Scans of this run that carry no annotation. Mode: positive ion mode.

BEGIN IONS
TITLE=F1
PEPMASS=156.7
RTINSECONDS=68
68.4 21
82.9 33
86.5 10
110.7 32
113.7 12
114.6 23
124.8 6
127.9 29
128.6 29
137.8 100
138.7 88
END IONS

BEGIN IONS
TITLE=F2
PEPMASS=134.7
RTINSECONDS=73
72.6 23
78.6 8
88.4 5
101.8 12
106.9 100
116.8 24
END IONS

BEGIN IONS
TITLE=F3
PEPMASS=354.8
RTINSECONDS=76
267.0 24
268.9 10
284.4 100
298.8 7
336.9 2
354.7 39
END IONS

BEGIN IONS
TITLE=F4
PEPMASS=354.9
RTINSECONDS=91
269.2 7
284.7 100
286.5 17
354.8 41
END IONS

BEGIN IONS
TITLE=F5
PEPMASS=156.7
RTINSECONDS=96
68.1 18
94.9 22
96.4 18
97.0 7
98.6 11
128.8 21
138.6 100
156.8 13
END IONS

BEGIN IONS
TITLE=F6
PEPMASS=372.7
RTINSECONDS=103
285.6 2
355.0 10
355.8 100
356.8 74
372.8 3
END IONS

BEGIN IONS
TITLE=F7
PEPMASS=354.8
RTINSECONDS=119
266.7 27
284.6 100
335.6 4
338.9 10
354.6 41
END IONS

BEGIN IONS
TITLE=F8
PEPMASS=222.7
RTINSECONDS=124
138.6 29
176.8 100
205.0 27
206.8 20
END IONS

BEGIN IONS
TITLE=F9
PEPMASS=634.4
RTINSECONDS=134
226.8 21
362.4 77
384.8 6
430.6 89
483.3 13
498.4 100
566.1 30
587.8 20
588.5 21
599.0 17
END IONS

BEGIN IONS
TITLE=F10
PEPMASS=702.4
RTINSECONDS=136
226.6 7
294.5 6
309.9 5
362.5 17
430.6 100
498.6 21
565.0 6
566.3 84
633.1 14
634.3 22
652.1 10
655.6 8
END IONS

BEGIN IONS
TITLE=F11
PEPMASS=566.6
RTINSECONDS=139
226.7 10
294.6 6
362.5 27
429.8 6
430.6 100
498.4 16
515.8 5
END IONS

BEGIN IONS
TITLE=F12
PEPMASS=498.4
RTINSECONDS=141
226.7 13
293.6 2
294.5 8
361.8 8
362.5 87
385.2 3
429.6 3
430.5 100
END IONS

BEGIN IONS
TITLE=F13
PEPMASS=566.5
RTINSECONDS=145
226.5 10
294.6 4
362.5 37
430.5 100
470.3 4
498.5 15
519.7 2
521.3 5
539.5 4
548.5 2
END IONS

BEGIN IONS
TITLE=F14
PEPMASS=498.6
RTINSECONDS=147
158.5 6
226.6 34
294.4 6
344.8 5
362.3 90
404.2 2
430.3 100
452.7 7
467.3 3
468.2 4
END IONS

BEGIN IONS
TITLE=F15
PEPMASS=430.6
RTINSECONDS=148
226.6 57
294.4 12
319.7 4
346.1 2
362.5 100
384.4 7
430.9 5
END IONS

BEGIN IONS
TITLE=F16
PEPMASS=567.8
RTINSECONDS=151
419.9 11
430.4 100
431.4 14
440.2 8
463.4 16
481.7 5
498.7 11
499.5 7
518.7 15
520.5 10
522.4 7
544.4 21
549.2 7
554.2 14
END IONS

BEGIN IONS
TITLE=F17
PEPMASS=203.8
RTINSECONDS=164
100.7 13
111.7 33
129.8 10
157.7 100
158.6 6
164.8 28
165.8 15
185.8 13
186.9 11
188.4 6
189.2 2
END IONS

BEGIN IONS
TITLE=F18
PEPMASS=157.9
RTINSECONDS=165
111.8 100
119.6 10
120.4 15
127.6 6
138.6 9
157.9 6
END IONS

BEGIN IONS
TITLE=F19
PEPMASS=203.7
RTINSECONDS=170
132.9 13
150.5 20
157.0 52
157.7 100
159.2 16
170.7 40
171.5 10
173.5 87
175.0 95
184.7 25
185.8 28
186.7 50
194.7 18
203.7 15
END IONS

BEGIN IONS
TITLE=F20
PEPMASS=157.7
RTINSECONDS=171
93.8 2
111.8 100
118.7 4
120.4 23
127.4 15
138.7 22
158.0 3
END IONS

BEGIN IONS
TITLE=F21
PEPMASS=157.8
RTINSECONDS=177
111.8 100
116.7 3
119.8 3
120.5 13
127.4 10
138.7 6
157.8 4
END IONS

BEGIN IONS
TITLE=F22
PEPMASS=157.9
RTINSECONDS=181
57.7 2
111.9 100
119.6 7
120.5 26
127.1 7
138.8 5
157.9 3
END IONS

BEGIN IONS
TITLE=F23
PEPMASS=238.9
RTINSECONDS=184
120.2 6
162.8 43
163.8 10
164.7 42
177.6 17
178.7 13
189.5 23
190.6 69
206.8 100
207.6 40
208.3 19
211.9 6
220.8 16
238.7 57
END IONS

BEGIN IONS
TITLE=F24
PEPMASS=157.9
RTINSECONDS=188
93.7 4
101.0 7
110.9 4
111.8 100
119.2 10
120.1 19
120.8 5
127.2 4
138.8 10
139.8 7
157.9 10
END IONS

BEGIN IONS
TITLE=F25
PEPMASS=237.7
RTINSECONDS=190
109.7 3
163.7 30
177.7 36
180.8 5
182.8 8
189.5 63
201.7 10
203.5 5
206.1 13
207.3 100
209.7 6
220.8 3
221.8 4
237.9 11
END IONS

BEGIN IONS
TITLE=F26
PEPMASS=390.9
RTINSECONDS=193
112.7 3
121.0 7
148.9 100
149.9 2
166.6 37
243.9 6
250.7 3
260.5 14
278.0 3
278.7 48
353.9 3
354.8 4
372.3 5
END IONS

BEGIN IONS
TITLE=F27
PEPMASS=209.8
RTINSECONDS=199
174.8 3
190.7 2
191.7 28
192.7 100
END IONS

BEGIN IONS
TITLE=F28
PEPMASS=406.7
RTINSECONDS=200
214.0 62
215.0 100
271.4 24
298.8 10
320.6 28
322.6 30
332.3 22
368.3 9
369.6 4
370.6 4
377.5 15
END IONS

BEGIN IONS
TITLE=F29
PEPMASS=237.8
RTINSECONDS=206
100.8 8
119.7 3
163.6 61
177.6 58
181.0 3
182.8 4
189.6 77
200.9 14
201.6 3
202.9 5
203.6 8
207.4 100
221.1 4
238.0 11
END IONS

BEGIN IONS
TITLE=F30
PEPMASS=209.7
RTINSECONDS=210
172.8 2
174.6 4
190.8 4
191.7 29
192.7 100
END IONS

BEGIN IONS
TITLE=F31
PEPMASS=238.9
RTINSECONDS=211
160.7 5
162.8 40
163.7 7
164.6 23
178.9 6
189.4 26
190.6 32
201.6 5
202.9 8
205.1 6
206.6 28
207.4 100
208.3 9
220.8 10
END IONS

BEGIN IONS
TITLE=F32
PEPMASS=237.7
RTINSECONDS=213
145.6 8
163.8 43
170.7 5
177.6 38
184.6 9
189.5 55
191.3 8
201.6 7
205.5 5
206.1 7
207.3 100
209.5 4
218.6 16
221.6 6
END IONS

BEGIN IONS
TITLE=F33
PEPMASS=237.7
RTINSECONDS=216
111.8 4
145.5 11
163.6 26
177.6 34
188.5 4
189.5 41
201.2 4
201.9 9
202.8 6
206.7 4
207.4 100
219.8 3
220.7 4
221.5 4
END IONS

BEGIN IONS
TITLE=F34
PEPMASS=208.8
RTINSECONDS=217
132.5 4
134.8 21
144.8 4
148.7 7
152.6 3
160.8 5
162.7 5
172.8 100
173.8 4
176.6 4
180.5 4
190.7 27
191.7 72
208.9 11
END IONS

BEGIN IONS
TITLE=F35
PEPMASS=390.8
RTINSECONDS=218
112.3 23
148.9 100
166.6 42
260.8 4
278.1 22
278.7 51
298.8 6
342.7 4
352.5 16
353.5 10
354.5 12
361.0 11
362.6 9
373.3 25
END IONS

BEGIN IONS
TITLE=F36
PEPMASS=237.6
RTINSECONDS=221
144.5 5
145.5 5
163.6 30
177.7 56
184.7 8
188.8 5
189.6 59
195.9 3
206.0 3
206.8 12
207.4 100
209.3 4
220.4 4
225.1 4
END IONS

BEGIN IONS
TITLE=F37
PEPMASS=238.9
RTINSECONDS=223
162.8 95
164.7 41
165.4 15
176.6 16
177.5 13
178.8 19
187.2 10
189.6 66
190.6 23
206.7 43
207.4 100
208.5 45
222.5 11
238.7 32
END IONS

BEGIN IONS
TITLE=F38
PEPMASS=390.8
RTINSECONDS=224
148.9 100
166.0 11
166.6 52
259.8 20
277.6 9
278.4 31
300.8 10
329.5 8
342.3 10
343.6 12
353.5 23
370.8 18
373.0 14
376.5 16
END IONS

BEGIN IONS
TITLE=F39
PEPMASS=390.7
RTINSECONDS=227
112.2 6
148.8 100
166.9 28
243.9 5
260.5 12
278.7 69
293.0 9
333.6 8
337.5 6
344.6 14
352.0 10
353.9 8
354.8 10
358.8 12
END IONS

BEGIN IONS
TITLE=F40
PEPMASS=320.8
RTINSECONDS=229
182.8 4
204.7 3
228.1 8
228.8 70
243.7 9
245.6 17
246.5 100
260.6 12
264.4 9
274.6 5
278.3 4
303.0 8
END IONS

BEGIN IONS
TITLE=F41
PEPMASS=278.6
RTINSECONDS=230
148.9 62
166.6 10
190.7 3
198.8 4
202.3 5
204.6 100
232.9 11
240.7 41
242.0 5
242.7 44
246.6 5
251.5 6
259.8 6
277.1 6
END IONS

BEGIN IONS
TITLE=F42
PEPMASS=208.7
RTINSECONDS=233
132.7 5
134.4 14
148.7 5
153.1 4
162.7 17
172.8 48
175.7 10
178.8 13
190.0 11
190.8 93
191.7 100
193.1 3
193.9 3
208.9 14
END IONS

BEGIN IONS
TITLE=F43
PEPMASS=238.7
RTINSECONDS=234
162.9 50
163.7 14
164.6 26
176.7 13
177.8 22
189.6 31
190.7 16
201.8 9
205.9 12
206.7 6
207.5 100
208.3 5
220.7 8
238.9 5
END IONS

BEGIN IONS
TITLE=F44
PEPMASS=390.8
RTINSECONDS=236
121.0 3
148.8 100
166.7 50
243.7 8
278.7 19
297.8 16
324.7 7
326.6 5
329.8 3
352.7 5
361.5 7
362.5 7
373.8 7
END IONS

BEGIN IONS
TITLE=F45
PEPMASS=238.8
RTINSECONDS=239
146.8 7
162.8 67
163.9 16
164.6 22
177.0 7
188.7 7
189.6 38
190.6 41
200.8 13
205.5 9
206.6 15
207.5 100
221.0 10
238.9 20
END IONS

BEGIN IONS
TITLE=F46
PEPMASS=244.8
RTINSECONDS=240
74.8 11
113.8 16
123.7 9
164.6 19
166.7 7
180.8 100
183.1 10
197.9 6
207.0 13
208.6 7
226.7 60
228.5 11
229.7 7
244.7 23
END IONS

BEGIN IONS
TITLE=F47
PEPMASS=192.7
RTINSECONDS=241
130.7 6
136.5 6
145.5 44
146.6 16
148.8 100
160.9 7
161.8 14
163.4 6
164.5 43
174.1 26
174.9 19
177.5 19
182.2 12
192.9 34
END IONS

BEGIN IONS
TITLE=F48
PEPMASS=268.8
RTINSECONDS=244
152.7 3
166.2 6
176.1 3
176.8 100
193.1 6
194.3 52
195.3 5
206.3 7
222.8 50
231.5 30
237.6 20
248.8 6
END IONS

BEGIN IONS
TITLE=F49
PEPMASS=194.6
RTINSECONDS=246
88.4 5
123.6 14
132.4 6
150.4 18
159.5 5
161.6 85
162.7 52
167.0 11
168.5 8
176.3 21
177.0 6
179.5 100
180.6 17
191.2 5
END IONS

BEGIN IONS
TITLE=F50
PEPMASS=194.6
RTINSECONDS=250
106.9 5
119.8 6
131.5 7
132.8 9
145.5 7
150.6 22
159.5 4
161.7 46
162.6 17
163.5 4
165.0 4
166.7 6
176.7 30
179.5 100
END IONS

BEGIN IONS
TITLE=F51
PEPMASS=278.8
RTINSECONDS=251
115.7 2
148.9 69
159.9 5
166.7 12
167.7 4
189.8 3
202.9 5
204.6 100
234.4 13
242.5 9
257.6 3
261.2 5
261.9 4
264.0 4
END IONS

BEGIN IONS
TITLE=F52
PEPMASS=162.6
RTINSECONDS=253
88.8 28
92.8 9
100.7 32
104.7 32
106.6 100
111.9 43
120.9 6
130.8 48
132.9 11
134.4 66
144.8 61
147.6 29
158.6 7
162.9 32
END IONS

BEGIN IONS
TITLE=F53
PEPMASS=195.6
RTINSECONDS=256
88.7 4
148.7 3
150.8 28
156.8 8
162.6 62
163.6 100
166.7 4
168.3 5
176.6 6
178.9 4
180.5 44
181.5 43
194.0 5
195.8 8
END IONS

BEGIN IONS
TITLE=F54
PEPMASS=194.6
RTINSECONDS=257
68.8 2
106.7 3
130.6 4
147.5 4
149.0 7
150.6 8
160.6 16
161.7 80
162.8 19
163.7 5
166.7 15
176.6 23
179.5 100
194.8 2
END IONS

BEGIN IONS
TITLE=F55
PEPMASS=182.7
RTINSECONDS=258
86.7 4
126.6 11
136.7 8
138.7 6
154.7 100
163.9 8
164.8 5
179.2 4
182.7 13
END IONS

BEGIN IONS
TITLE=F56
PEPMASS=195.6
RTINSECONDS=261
71.0 10
106.5 5
132.5 14
134.6 4
149.9 3
150.7 24
162.7 44
163.7 100
174.9 5
177.0 25
179.1 6
180.1 5
181.2 45
188.3 6
END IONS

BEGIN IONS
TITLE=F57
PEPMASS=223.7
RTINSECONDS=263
138.9 9
140.1 4
164.7 4
176.8 40
177.9 4
188.3 5
191.7 100
195.5 2
206.4 6
209.5 9
END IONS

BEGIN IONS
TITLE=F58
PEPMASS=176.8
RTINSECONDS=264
86.9 3
100.4 6
111.7 3
116.7 6
120.8 12
130.7 100
131.8 7
140.6 4
148.5 52
158.5 12
161.2 3
162.5 23
175.0 3
176.7 59
END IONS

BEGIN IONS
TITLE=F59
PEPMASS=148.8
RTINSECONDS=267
101.8 34
116.5 100
120.1 20
120.7 86
130.1 36
134.5 54
138.8 4
148.9 73
END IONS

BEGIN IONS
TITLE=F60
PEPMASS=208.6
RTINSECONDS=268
123.0 22
134.6 35
147.4 7
149.0 11
160.9 10
161.5 16
162.9 51
172.8 41
179.6 26
180.8 20
190.6 65
191.7 100
193.6 36
208.6 19
END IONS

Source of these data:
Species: Pseudomonas aeruginosa
Instrument: LCQ Advantage
This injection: strain: PA14; treatment: untreated
Study: Biofilm inhibitor taurolithocholic acid alters colony morphology, specialized metabolism, and virulence of Pseudomonas aeruginosa
Keywords: Bile acids, biofilms, taurolithocholic acid
